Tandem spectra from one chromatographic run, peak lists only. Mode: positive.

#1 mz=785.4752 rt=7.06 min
356.2593 | 14
455.3000 | 18
783.5190 | 13
785.4672 | 999

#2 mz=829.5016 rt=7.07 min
455.3153 | 22
666.0598 | 21
829.4911 | 999

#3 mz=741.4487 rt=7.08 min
307.0797 | 8
741.4390 | 999

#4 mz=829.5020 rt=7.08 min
423.2531 | 34
455.3068 | 45
455.3632 | 37
763.4251 | 35
771.3511 | 37
829.4929 | 999

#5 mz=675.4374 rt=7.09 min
103.0378 | 999
123.0802 | 324
133.0861 | 357
193.1239 | 856
247.2080 | 900
291.2329 | 938
627.4001 | 417

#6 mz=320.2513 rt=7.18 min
85.0993 | 540
97.0637 | 688
111.1157 | 565
121.1039 | 745
135.1176 | 614
177.1611 | 999
191.0670 | 491
247.2447 | 860
259.1200 | 581
273.1319 | 500

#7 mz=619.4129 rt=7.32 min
204.9716 | 21
226.9787 | 22
274.9311 | 22
289.9397 | 42
290.0158 | 16
290.9296 | 40
291.9383 | 28
311.9482 | 22
329.9533 | 18
331.9535 | 86
333.9520 | 22
349.9630 | 17
351.9602 | 46
352.9384 | 31
353.9550 | 22
354.9430 | 18
373.9648 | 55
391.9697 | 25
393.9705 | 229
411.9844 | 17
413.9790 | 78
415.9717 | 144
455.9887 | 155
457.9841 | 67
475.9958 | 151
477.0004 | 16
477.9881 | 354
478.9905 | 49
495.9939 | 22
519.9981 | 19
540.0062 | 999
541.0082 | 65
558.0186 | 320
559.0191 | 48
602.0142 | 23
619.4049 | 61

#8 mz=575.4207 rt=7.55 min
289.2132 | 54
575.4136 | 999

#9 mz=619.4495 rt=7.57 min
103.0041 | 15
125.9904 | 39
167.9999 | 18
267.9401 | 14
286.9395 | 15
289.9443 | 51
290.9234 | 21
291.9408 | 20
331.9526 | 57
332.9378 | 18
350.9621 | 18
351.9562 | 32
352.9459 | 26
353.9574 | 33
354.9426 | 19
371.9721 | 33
373.9627 | 25
391.9744 | 17
393.9721 | 167
394.9704 | 17
395.9690 | 50
413.9780 | 91
414.9818 | 16
415.9722 | 98
416.9457 | 18
455.9882 | 132
457.9819 | 54
475.9935 | 160
477.9900 | 299
478.9841 | 37
495.9978 | 23
540.0074 | 999
541.0135 | 73
558.0156 | 248
559.0193 | 21
602.0248 | 18

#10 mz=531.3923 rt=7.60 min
244.8640 | 51
256.2620 | 58
262.9229 | 150
305.1750 | 53
318.8713 | 52
531.3885 | 999

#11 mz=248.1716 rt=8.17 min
107.0643 | 45
109.1043 | 60
124.0861 | 999
125.0898 | 173
148.0844 | 118
149.0905 | 57

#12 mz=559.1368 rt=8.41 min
225.0447 | 29
226.0661 | 32
227.0458 | 25
300.0648 | 30
301.2151 | 58
339.2522 | 29
559.1320 | 999

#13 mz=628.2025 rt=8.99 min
73.0477 | 143
90.9750 | 85
149.0487 | 63
207.0320 | 62
223.0632 | 474
225.0439 | 252
266.9964 | 172
281.0472 | 140
284.8109 | 63
285.0110 | 404
286.0124 | 79
297.0813 | 96
299.0634 | 405
341.0200 | 75
355.0711 | 999
356.0720 | 460
357.0628 | 187
358.0754 | 102
359.0338 | 127
360.0283 | 168
361.0246 | 104
371.1014 | 323
372.0988 | 86
373.0821 | 105
429.0895 | 128
431.0803 | 80
625.0316 | 98

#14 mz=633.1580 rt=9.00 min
150.0407 | 9
223.0617 | 19
224.0587 | 9
225.0447 | 14
226.0471 | 14
266.9990 | 8
281.0508 | 17
285.0126 | 26
286.0163 | 8
299.0630 | 22
300.0660 | 9
301.0603 | 26
355.0653 | 26
356.0692 | 17
357.0675 | 44
358.0654 | 20
361.0260 | 8
373.0956 | 8
447.1092 | 9
631.4868 | 8
633.1503 | 999

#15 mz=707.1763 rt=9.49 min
223.0647 | 17
224.0601 | 13
283.1127 | 13
284.8151 | 13
301.0603 | 12
307.1543 | 14
343.0110 | 15
355.0733 | 33
356.0682 | 16
359.0283 | 23
361.0331 | 11
371.1014 | 18
387.1871 | 12
430.0787 | 12
431.0966 | 20
433.0702 | 14
707.1704 | 999

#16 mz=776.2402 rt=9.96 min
73.0465 | 63
149.0433 | 118
167.0582 | 56
207.0316 | 51
223.0636 | 325
224.0649 | 141
225.0654 | 58
239.0974 | 45
281.0532 | 174
283.0486 | 55
285.0104 | 130
286.0099 | 47
297.0838 | 148
298.0837 | 49
299.0600 | 338
300.0617 | 168
301.0588 | 43
341.0161 | 149
342.0160 | 68
355.0686 | 999
356.0684 | 320
357.0707 | 79
358.0630 | 60
359.0289 | 313
360.0302 | 62
361.0251 | 51
371.1017 | 659
372.1017 | 276
373.0973 | 154
429.0891 | 275
430.0901 | 149
431.0824 | 50
445.1230 | 170
446.1217 | 111
447.1046 | 46
503.1014 | 49

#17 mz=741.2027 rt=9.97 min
147.0655 | 92
149.0440 | 165
167.0536 | 155
209.0794 | 54
221.0852 | 116
225.0462 | 119
239.0940 | 266
261.1817 | 79
264.8277 | 53
281.0504 | 199
282.0537 | 61
285.0119 | 122
299.0623 | 999
300.0610 | 399
301.0567 | 139
306.2843 | 84
341.0189 | 224
344.9749 | 142
355.0665 | 241
357.0703 | 59
359.0247 | 530
360.0266 | 152
415.0414 | 265
416.0291 | 139
417.0325 | 113
429.0899 | 244
503.0997 | 80

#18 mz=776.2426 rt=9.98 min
73.0478 | 56
149.0435 | 42
221.0842 | 34
223.0614 | 199
224.0654 | 67
225.0471 | 83
239.0942 | 70
267.1181 | 36
281.0526 | 132
282.0480 | 49
285.0086 | 122
297.0812 | 142
298.0805 | 66
299.0608 | 198
300.0640 | 82
301.0562 | 34
341.0178 | 92
342.0132 | 40
355.0710 | 999
356.0709 | 281
357.0689 | 216
359.0302 | 219
360.0292 | 79
361.0291 | 65
371.1008 | 482
372.1009 | 164
373.0978 | 82
374.0971 | 32
415.0338 | 47
416.0436 | 37
429.0889 | 134
430.0867 | 76
431.0823 | 64
445.1208 | 156
446.1227 | 92
503.1109 | 62

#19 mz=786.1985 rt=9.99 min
263.1259 | 31
267.8660 | 21
284.8145 | 57
782.1898 | 580
783.1877 | 999
784.0837 | 26
784.1850 | 501

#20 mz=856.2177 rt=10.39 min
133.0856 | 40
223.0619 | 145
224.0700 | 46
225.0592 | 61
282.0485 | 38
285.0075 | 67
286.0094 | 53
297.0797 | 77
298.0886 | 54
299.0633 | 232
300.0655 | 99
301.0613 | 197
355.0670 | 377
356.0700 | 369
357.0691 | 299
358.0692 | 186
359.0317 | 193
360.0308 | 55
360.3248 | 42
361.0313 | 86
362.0272 | 51
371.1006 | 122
372.0982 | 108
373.1009 | 206
374.1041 | 109
416.0327 | 38
417.0234 | 43
429.0851 | 58
430.0946 | 91
431.0870 | 147
445.1242 | 61
446.1238 | 90
447.1159 | 81
505.1161 | 57
506.1113 | 51
856.2085 | 999

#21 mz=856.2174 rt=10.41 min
73.0471 | 78
223.0636 | 138
225.0611 | 94
226.0543 | 41
281.0528 | 49
282.0537 | 46
283.0443 | 54
286.0129 | 61
287.0054 | 84
297.0798 | 126
299.0597 | 94
300.0636 | 88
301.0589 | 114
343.0202 | 52
355.0683 | 456
356.0718 | 414
357.0682 | 354
358.0666 | 86
359.0273 | 136
359.0702 | 45
360.0279 | 120
361.0320 | 95
371.1012 | 246
372.1038 | 228
373.0998 | 232
374.0998 | 126
375.0912 | 86
429.0845 | 73
430.0923 | 146
431.0858 | 191
432.0907 | 68
445.1285 | 70
446.1211 | 79
447.1145 | 72
448.1177 | 90
856.2075 | 999

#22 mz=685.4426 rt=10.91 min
72.0815 | 42
90.9770 | 64
123.0416 | 46
151.0735 | 40
223.0923 | 48
228.0410 | 45
323.1472 | 43
357.2034 | 40
519.2849 | 57
685.4348 | 999

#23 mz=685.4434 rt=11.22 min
685.4362 | 999

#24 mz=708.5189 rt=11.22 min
209.0799 | 51
213.0037 | 41
216.9278 | 44
226.9508 | 52
252.8794 | 37
339.1432 | 49
350.0295 | 40
367.1633 | 35
381.1863 | 35
439.2148 | 36
495.2684 | 494
496.2676 | 150
497.2724 | 49
551.3280 | 881
552.3295 | 300
553.3364 | 73
592.8446 | 34
607.3885 | 999
608.3939 | 472
609.3882 | 122
645.5439 | 35
663.4501 | 814
664.4601 | 527
665.4544 | 44
708.5126 | 49

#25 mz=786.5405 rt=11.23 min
122.0967 | 244
124.0866 | 999
125.0728 | 36
216.9191 | 33
242.9938 | 30
283.0980 | 33
313.1324 | 35
361.1976 | 30
429.2297 | 29
439.2026 | 35
495.2656 | 99
551.3333 | 164
552.3423 | 118
607.3974 | 346
608.3938 | 152
663.4569 | 245
664.4585 | 117
665.4647 | 36
783.3882 | 29
783.5352 | 31
783.7458 | 33

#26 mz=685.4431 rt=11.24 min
685.4362 | 999

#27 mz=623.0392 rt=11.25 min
158.9631 | 88
189.0511 | 71
221.1169 | 72
226.9501 | 87
270.9265 | 56
331.9492 | 54
349.9660 | 56
352.9625 | 61
353.2012 | 58
413.9685 | 90
415.9417 | 56
416.9527 | 65
455.9704 | 63
475.9970 | 67
477.9920 | 355
540.0060 | 944
541.0164 | 93
556.4664 | 50
558.0154 | 169
621.3638 | 73
621.4059 | 68
623.0305 | 999

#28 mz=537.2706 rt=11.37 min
90.9758 | 128
108.0505 | 39
152.0430 | 56
158.9627 | 45
181.0804 | 43
184.8838 | 39
216.9200 | 41
226.9537 | 68
273.1211 | 41
277.1330 | 39
281.2986 | 56
282.2799 | 999
283.2882 | 158
284.9825 | 43
299.3047 | 134
318.7931 | 60
453.7925 | 42
535.3013 | 67

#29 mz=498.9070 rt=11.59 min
90.9778 | 136
123.0334 | 55
156.9890 | 89
158.9631 | 414
161.0192 | 49
179.0707 | 75
193.1210 | 49
197.1131 | 52
221.1161 | 60
226.9513 | 999
227.9599 | 63
234.7724 | 59
267.1183 | 68
292.9723 | 58
294.9402 | 49
295.1526 | 63
311.1147 | 53
339.1447 | 56
366.1975 | 83
496.1840 | 49
496.2511 | 56
497.2338 | 75
497.2808 | 205

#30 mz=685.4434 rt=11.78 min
90.9767 | 59
108.9612 | 25
132.9854 | 48
175.9516 | 28
216.9199 | 30
226.9502 | 39
243.9346 | 39
253.1481 | 29
343.2296 | 36
483.9360 | 25
683.4500 | 26
683.5400 | 34
685.4370 | 999

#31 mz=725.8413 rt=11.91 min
216.9208 | 115
226.9549 | 207
237.1074 | 50
258.2296 | 44
293.1980 | 44
294.9442 | 70
298.9714 | 48
324.9026 | 63
352.8995 | 57
420.8890 | 92
430.9156 | 50
656.9582 | 53
685.4356 | 999
686.4392 | 327
687.4547 | 95
703.4477 | 67
723.4017 | 58
723.6025 | 65
725.8487 | 67

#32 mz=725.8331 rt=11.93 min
200.9519 | 51
216.9229 | 68
226.9546 | 167
240.9651 | 59
362.9249 | 52
366.2131 | 74
367.1680 | 66
369.1845 | 65
383.1807 | 51
398.8341 | 67
420.9430 | 55
519.2518 | 59
684.0068 | 76
685.4362 | 999
686.4407 | 404
687.4415 | 152
723.4621 | 105

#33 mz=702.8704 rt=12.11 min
64.9795 | 16
90.9763 | 63
158.9645 | 116
159.9686 | 20
200.9519 | 35
226.9516 | 999
227.9549 | 43
291.8968 | 21
294.9353 | 51
336.9234 | 38
359.8847 | 19
362.8490 | 16
362.9266 | 198
363.9260 | 22
430.9150 | 118

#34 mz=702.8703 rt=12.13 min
90.9762 | 72
158.9641 | 131
226.9515 | 999
227.9547 | 40
228.9584 | 14
294.9398 | 59
362.9269 | 231
363.9286 | 16
430.9140 | 119
498.8993 | 17

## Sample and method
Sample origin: Homo sapiens
Mass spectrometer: maXis
Preparation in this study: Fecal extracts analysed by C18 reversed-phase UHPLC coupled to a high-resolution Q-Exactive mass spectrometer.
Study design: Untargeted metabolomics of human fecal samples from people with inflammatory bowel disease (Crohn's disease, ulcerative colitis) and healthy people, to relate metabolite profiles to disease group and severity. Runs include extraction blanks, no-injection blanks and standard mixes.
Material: feces
Clinical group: Crohn's disease
Project: IBD Severity Part 2 Human Samples
